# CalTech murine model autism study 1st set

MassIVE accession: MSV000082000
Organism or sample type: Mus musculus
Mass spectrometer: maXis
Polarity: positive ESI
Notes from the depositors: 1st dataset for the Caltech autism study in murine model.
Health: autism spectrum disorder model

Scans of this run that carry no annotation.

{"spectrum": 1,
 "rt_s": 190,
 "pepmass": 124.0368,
 "peak_list": [[113.9611, 1000], [124.0385, 813]]}

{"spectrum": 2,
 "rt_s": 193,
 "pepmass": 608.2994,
 "peak_list": [[608.3011, 1000], [479.2588, 210], [165.0768, 177], [117.0745, 160], [289.0361, 147], [548.2738, 147], [552.7798, 143], [301.2149, 139], [97.1017, 130], [149.1311, 130], [358.6576, 130], [561.4379, 122], [152.0540, 118], [86.0953, 109], [415.2644, 109], [462.7854, 109], [546.2234, 109], [181.0431, 105], [180.0559, 101], [162.0112, 97], [449.0198, 97], [385.0917, 92], [491.1942, 92], [547.5275, 92], [552.3279, 92], [251.1085, 88], [308.0963, 88], [374.1923, 88], [540.9112, 88], [560.9432, 88], [589.2991, 88], [591.2766, 88], [205.1919, 84], [430.8444, 84], [480.9786, 84], [494.8673, 84]]}

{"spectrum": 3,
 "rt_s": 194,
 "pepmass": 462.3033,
 "peak_list": [[462.3062, 1000], [444.2959, 210], [445.3018, 180], [227.1782, 178], [133.1005, 172], [201.1642, 143], [190.0868, 135], [283.2440, 135], [88.0407, 125], [119.0833, 117], [188.1530, 109], [445.2782, 109], [171.1159, 98], [299.7733, 93], [297.2199, 88], [81.0696, 85], [142.0342, 85], [134.1021, 82], [223.1273, 82], [330.9669, 82], [253.1913, 80], [190.0581, 77], [267.2133, 77], [144.0830, 74], [329.0546, 74], [355.2600, 74], [385.2513, 74], [135.1095, 72], [213.1567, 72], [350.2139, 72], [86.0922, 69], [386.8727, 69], [97.1005, 66], [159.1158, 66], [288.6827, 66], [355.2420, 66]]}

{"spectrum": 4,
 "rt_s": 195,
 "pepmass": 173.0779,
 "peak_list": [[173.0783, 1000], [149.9377, 143], [152.0758, 112], [132.0002, 102], [141.0619, 88], [147.0856, 88], [148.9972, 75], [158.0934, 71]]}

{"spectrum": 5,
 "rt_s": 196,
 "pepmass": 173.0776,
 "peak_list": [[173.0789, 1000], [149.9372, 134], [131.9328, 72], [131.9056, 65], [155.9722, 65], [129.0677, 59], [116.9583, 41]]}

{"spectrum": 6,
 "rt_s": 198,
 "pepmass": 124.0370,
 "peak_list": [[124.0378, 1000], [99.9479, 333], [115.9668, 208]]}

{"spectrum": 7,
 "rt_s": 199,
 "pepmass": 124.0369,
 "peak_list": [[99.9488, 1000], [113.9616, 819], [124.0398, 377], [102.9470, 311], [116.9693, 262]]}

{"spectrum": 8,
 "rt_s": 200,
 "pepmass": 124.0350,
 "peak_list": [[80.0385, 1000], [121.0285, 656], [112.0313, 344]]}

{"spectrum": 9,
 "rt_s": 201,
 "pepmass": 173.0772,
 "peak_list": [[173.0756, 1000], [171.0442, 114], [149.0041, 107], [167.9445, 97], [131.9275, 94], [131.9534, 80], [116.0007, 74], [150.0115, 74], [131.9754, 67], [114.0161, 57], [115.1029, 47], [150.9668, 47]]}

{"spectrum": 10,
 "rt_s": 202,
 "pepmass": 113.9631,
 "peak_list": [[113.9618, 1000], [111.0192, 110], [90.9495, 97], [83.0571, 86], [90.9369, 72], [100.9460, 65]]}

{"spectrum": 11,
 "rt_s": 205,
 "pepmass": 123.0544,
 "peak_list": [[123.0533, 1000], [113.9627, 117], [75.0119, 58]]}

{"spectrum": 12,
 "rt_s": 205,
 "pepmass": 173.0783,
 "peak_list": [[173.0786, 1000], [125.9624, 109], [149.9410, 109], [158.0578, 109], [155.9745, 85], [151.9740, 73], [84.9611, 58], [154.0381, 55], [129.9977, 52], [137.0606, 52], [150.9723, 52]]}

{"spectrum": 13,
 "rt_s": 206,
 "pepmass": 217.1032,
 "peak_list": [[217.1046, 1000], [158.0779, 117], [151.9419, 111], [98.9710, 106], [145.9635, 103], [151.0949, 97], [157.0101, 92], [117.0727, 81], [97.9936, 75], [176.9713, 75], [157.9959, 56], [192.9627, 56], [185.0747, 53], [180.9236, 31]]}

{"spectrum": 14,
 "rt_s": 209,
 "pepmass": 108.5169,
 "peak_list": [[98.5122, 1000], [98.0138, 130], [96.0092, 115], [96.5144, 111], [97.5155, 108], [86.5066, 45]]}

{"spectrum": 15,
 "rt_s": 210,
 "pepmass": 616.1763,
 "peak_list": [[616.1790, 1000], [557.1670, 468], [558.1622, 141], [614.1823, 127], [498.1484, 117], [499.1519, 97], [601.7921, 57], [500.1952, 49], [437.1864, 46], [576.1970, 42], [539.2117, 39], [496.1475, 38], [555.1502, 37], [497.1452, 36], [84.0423, 35], [464.8125, 34], [485.7516, 34], [546.3118, 34], [449.2295, 32], [465.2362, 31], [526.4971, 31], [495.1322, 30], [331.1645, 29], [537.0833, 29], [559.1600, 28], [276.9736, 27], [286.1927, 27], [613.7722, 27], [614.4622, 27], [540.4439, 26], [276.0890, 25], [354.2220, 25], [556.1772, 25], [473.3916, 23], [498.1014, 23], [499.1003, 23]]}

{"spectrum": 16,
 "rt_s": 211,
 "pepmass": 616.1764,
 "peak_list": [[616.1762, 1000], [557.1636, 495], [498.1454, 219], [558.1710, 134], [499.1595, 93], [614.1838, 56], [437.1985, 51], [498.1064, 49], [559.1668, 44], [497.1429, 43], [613.6866, 31], [173.1189, 30], [208.9563, 30], [319.0200, 30], [483.1198, 28], [411.6834, 27], [339.2239, 26], [513.8777, 26], [544.1446, 26], [496.1434, 25], [496.2103, 25], [578.9596, 25], [543.1810, 24], [590.2805, 24], [300.1013, 23], [485.1609, 23], [135.9488, 23], [455.1010, 23], [465.1342, 23], [555.1581, 23], [568.9942, 23], [613.7665, 23], [119.0831, 22], [301.0393, 22], [483.3755, 22], [369.8717, 21]]}

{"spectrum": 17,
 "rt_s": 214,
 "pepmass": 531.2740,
 "peak_list": [[119.0845, 1000], [263.1300, 378], [531.2728, 305], [133.0644, 183], [120.0874, 169], [397.2018, 154], [118.0830, 119], [437.1927, 119], [135.0747, 91], [411.1818, 65], [415.2108, 61], [416.2094, 51], [191.9734, 46], [472.0837, 41]]}

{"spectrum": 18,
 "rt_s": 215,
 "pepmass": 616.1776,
 "peak_list": [[616.1794, 1000], [558.1671, 244], [557.1598, 237], [498.1472, 209], [499.1565, 83], [497.1443, 63], [437.1944, 57], [614.1852, 54], [298.9568, 28], [403.0162, 26], [488.2039, 26], [613.3705, 24], [161.0956, 23], [244.9296, 23], [470.0904, 20], [556.1621, 20], [136.0602, 19], [202.1239, 19], [280.0075, 19], [469.1169, 19], [160.0067, 18], [311.9487, 18], [342.9698, 18], [496.9112, 18], [159.0100, 17], [478.1990, 17], [484.1167, 17], [384.0471, 16], [439.1978, 16], [481.1348, 16], [557.1011, 16], [593.2352, 16], [371.9667, 16], [438.2616, 16], [463.1164, 16], [504.2073, 16]]}

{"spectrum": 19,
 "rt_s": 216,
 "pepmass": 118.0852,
 "peak_list": [[118.0867, 1000], [89.0425, 86], [115.0528, 57], [94.9460, 51]]}

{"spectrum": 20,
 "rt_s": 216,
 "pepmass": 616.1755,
 "peak_list": [[616.1736, 1000], [557.1639, 340], [498.1443, 223], [614.1858, 148], [558.1677, 102], [497.1444, 74], [499.1578, 44], [558.2145, 42], [555.1707, 38], [483.1235, 36], [556.1666, 35], [227.1041, 31], [308.0148, 31], [274.0899, 28], [500.1512, 28], [519.8612, 28], [386.0370, 25], [204.1046, 25], [334.8828, 25], [554.0210, 25], [613.2839, 24], [99.0782, 23], [557.0662, 23], [553.8895, 21], [83.0478, 20], [331.7968, 19], [471.1151, 19], [496.0761, 19], [528.0868, 19], [574.9120, 19], [119.0856, 19], [384.7559, 19], [495.1415, 19], [177.0299, 18], [227.1477, 18], [323.3395, 18]]}

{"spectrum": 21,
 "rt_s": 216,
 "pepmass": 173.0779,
 "peak_list": [[173.0794, 1000], [149.9379, 215], [130.9367, 116], [167.9698, 102], [90.9042, 85], [113.9402, 70], [150.0087, 63], [149.9622, 49], [155.9731, 46]]}

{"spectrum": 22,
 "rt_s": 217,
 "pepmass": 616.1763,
 "peak_list": [[616.1772, 1000], [557.1622, 433], [558.1724, 183], [498.1504, 161], [499.1523, 139], [614.1857, 97], [497.1451, 86], [516.4699, 50], [555.1709, 48], [226.2467, 47], [613.3238, 46], [495.1519, 38], [500.1574, 35], [581.9310, 35], [187.0489, 34], [333.1494, 34], [438.1931, 33], [325.1910, 31], [541.4722, 31], [388.9333, 30], [172.9337, 29], [476.8374, 29], [349.0603, 28], [125.9877, 27], [574.1721, 27], [614.3235, 27], [173.0898, 25], [246.9640, 25], [338.3157, 25], [484.1430, 25], [552.0043, 25], [598.9224, 24], [613.8489, 24], [340.8916, 23], [573.1310, 23], [203.9670, 22]]}

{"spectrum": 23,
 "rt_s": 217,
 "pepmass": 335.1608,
 "peak_list": [[335.1559, 1000], [322.9338, 189], [317.0835, 165], [237.0770, 129], [263.1620, 129], [155.0684, 112], [279.2323, 108], [291.0492, 104], [289.2200, 100], [277.0807, 96], [91.0134, 92], [214.9181, 88], [240.0950, 84], [292.0976, 84], [150.8966, 68], [274.8800, 60], [171.0904, 56], [331.0699, 44]]}

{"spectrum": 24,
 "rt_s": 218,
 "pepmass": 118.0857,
 "peak_list": [[118.0851, 1000], [76.9343, 121]]}

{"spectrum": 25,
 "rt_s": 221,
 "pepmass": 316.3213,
 "peak_list": [[316.3219, 1000], [106.0895, 106], [252.3084, 70], [171.1028, 62], [174.0645, 59], [209.0569, 53], [255.0166, 53], [121.1028, 51], [205.9770, 51], [212.0579, 51], [169.0582, 47], [119.0885, 45], [214.0175, 45], [225.0324, 45], [272.1167, 45], [299.1865, 45], [184.9463, 42], [197.1540, 42], [198.9904, 42], [91.0558, 40], [118.0725, 38], [298.3033, 36]]}

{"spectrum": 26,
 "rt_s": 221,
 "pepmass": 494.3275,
 "peak_list": [[184.0720, 1000], [494.3228, 331], [185.0743, 91], [124.9979, 60], [311.2623, 42]]}

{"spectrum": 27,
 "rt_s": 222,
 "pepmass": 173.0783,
 "peak_list": [[173.0779, 1000], [149.9397, 211], [140.0375, 87], [132.9533, 84], [115.0552, 82], [160.0999, 75], [131.9999, 66], [145.0492, 66], [100.9893, 63], [154.9628, 56], [131.9245, 54], [167.9713, 54], [151.9361, 42]]}

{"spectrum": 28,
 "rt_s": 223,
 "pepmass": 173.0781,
 "peak_list": [[173.0791, 1000], [149.9409, 115], [155.9739, 94], [129.0676, 91], [105.0309, 85], [159.9693, 82], [103.0495, 73], [167.9455, 61], [102.9468, 58], [133.9273, 58], [132.9500, 55], [149.9834, 52], [142.9559, 49], [149.1537, 43]]}

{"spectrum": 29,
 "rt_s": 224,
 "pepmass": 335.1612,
 "peak_list": [[335.1577, 1000], [84.0448, 113], [312.9051, 97], [229.1070, 94], [266.9229, 94], [112.9640, 91], [273.0141, 88], [120.9753, 86], [207.0528, 77], [236.8754, 75], [276.1357, 75], [155.1293, 72], [159.0836, 72], [191.0139, 72], [308.8814, 72], [310.9707, 69], [209.0424, 66], [219.0943, 66], [313.0133, 66], [279.9946, 64], [177.0881, 61], [302.1078, 61], [194.9829, 58], [227.2020, 58], [254.9940, 58], [313.1364, 58], [214.9683, 55], [293.0218, 52], [269.1831, 44], [270.7964, 44], [285.0388, 30]]}

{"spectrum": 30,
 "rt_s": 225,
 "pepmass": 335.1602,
 "peak_list": [[335.1587, 1000], [333.2053, 192], [136.9386, 145], [142.0021, 118], [125.0022, 114], [323.9203, 106], [110.0679, 98], [157.9808, 98], [333.1651, 98], [126.0706, 94], [151.0934, 90], [290.1062, 86], [283.9938, 82], [279.0982, 78], [237.0755, 75], [207.9658, 71], [296.0963, 71], [296.8989, 67], [310.9304, 51]]}

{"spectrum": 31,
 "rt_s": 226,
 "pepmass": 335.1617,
 "peak_list": [[335.1616, 1000], [223.1151, 136], [290.9956, 117], [149.0647, 101], [333.1974, 98], [309.8949, 95], [333.1692, 82], [308.9332, 70], [173.0578, 66], [273.0035, 66], [298.2486, 66], [301.0682, 63], [135.0773, 60], [276.1646, 60], [221.1103, 57], [218.9900, 51], [196.1235, 47]]}

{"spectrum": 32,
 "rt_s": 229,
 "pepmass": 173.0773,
 "peak_list": [[173.0753, 1000], [149.9443, 174], [155.9741, 134], [83.0180, 91], [150.0185, 87], [132.9312, 83], [151.9678, 79], [97.9913, 51]]}

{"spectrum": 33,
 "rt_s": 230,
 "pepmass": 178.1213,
 "peak_list": [[178.1232, 1000], [119.0488, 84], [91.0539, 53], [130.0758, 53]]}

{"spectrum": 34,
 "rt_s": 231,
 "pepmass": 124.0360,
 "peak_list": [[124.0393, 1000], [113.9586, 866], [110.0370, 667], [98.0269, 622]]}

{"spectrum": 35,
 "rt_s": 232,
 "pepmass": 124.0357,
 "peak_list": [[123.0543, 1000], [124.0600, 244], [124.0861, 148], [123.0903, 140], [124.0373, 132]]}

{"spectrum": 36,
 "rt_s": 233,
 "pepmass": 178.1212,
 "peak_list": [[178.1226, 1000], [130.9985, 125], [119.0503, 117], [119.0935, 95], [76.9271, 88], [143.0837, 85], [82.9447, 78], [154.0472, 78], [154.9424, 75], [119.0342, 73], [91.0544, 70], [131.0268, 68], [171.9424, 65], [158.9274, 60], [117.0674, 57], [151.1114, 57], [139.0253, 47], [155.9728, 38]]}

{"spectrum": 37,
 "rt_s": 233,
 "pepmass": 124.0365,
 "peak_list": [[124.0378, 1000], [119.9959, 538], [81.0691, 400], [116.9696, 385], [96.0423, 338]]}

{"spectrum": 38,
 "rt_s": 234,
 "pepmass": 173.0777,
 "peak_list": [[173.0766, 1000], [132.0079, 131], [149.9418, 131], [149.9621, 97], [132.8860, 90], [84.9595, 86], [154.9322, 79], [131.9299, 76], [150.9295, 76], [150.0146, 65], [155.9772, 55]]}

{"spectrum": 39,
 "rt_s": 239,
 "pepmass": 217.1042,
 "peak_list": [[217.1052, 1000], [176.9566, 102], [212.9922, 93], [151.9380, 89], [156.1084, 89], [201.1509, 83], [134.8744, 80], [94.8960, 77], [174.9374, 77], [133.9252, 74], [208.1212, 74], [126.0857, 71], [131.0869, 71], [93.0716, 68], [192.9715, 62], [202.0794, 62], [174.9631, 59]]}

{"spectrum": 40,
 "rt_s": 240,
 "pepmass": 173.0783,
 "peak_list": [[173.0759, 1000], [149.9376, 242], [164.9678, 172], [132.9561, 145], [136.9281, 117], [116.0666, 105], [133.9260, 94], [156.0659, 90], [151.9322, 82], [131.9755, 78], [119.1538, 47], [131.9223, 43]]}
